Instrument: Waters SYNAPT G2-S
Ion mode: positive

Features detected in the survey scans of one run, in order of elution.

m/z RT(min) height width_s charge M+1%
504.279 20.16 6.0e2 45 - -
391.332 20.16 6.0e2 21 - -
399.246 20.17 5.6e2 5 - -
342.229 20.18 1.0e3 4 - -
379.732 20.18 9.5e2 33 - -
938.663 20.18 9.0e2 4 - -
169.626 20.18 8.9e2 14 - -
403.269 20.18 7.5e2 82 - -
351.338 20.18 7.5e2 13 - -
362.243 20.18 7.5e2 10 - -
360.228 20.18 7.1e2 10 - -
221.677 20.18 6.7e2 44 - -
338.244 20.18 5.6e2 41 - -
313.322 20.19 8.3e2 16 - -
239.144 20.19 7.6e2 24 - -
316.231 20.19 7.4e2 65 - -
395.362 20.19 6.1e2 72 - -
512.413 20.20 1.1e3 59 - -
296.210 20.20 7.2e2 22 - -
557.444 20.20 7.2e2 30 - -
281.651 20.20 7.2e2 10 - -
240.233 20.20 6.6e2 16 - -
133.100 20.21 9.4e2 13 - -
263.186 20.21 7.6e2 11 - -
658.472 20.23 7.9e2 6 - -
351.231 20.23 7.3e2 7 - -
964.713 20.23 6.5e2 16 - -
515.302 20.27 7.3e2 13 - -
965.714 20.27 6.7e2 12 - -
279.232 20.27 5.9e2 34 - -
270.316 20.30 9.6e2 52 - -
1118.739 20.30 9.3e2 13 1 76
1010.718 20.30 8.4e2 17 - -
546.374 20.34 1.1e3 12 - -
365.733 20.34 1.0e3 13 - -
568.387 20.37 8.3e2 8 - -
307.728 20.39 8.5e2 13 - -
524.360 20.39 1.2e3 13 2 99
225.651 20.39 1.1e3 9 - -
559.327 20.39 9.7e2 20 - -
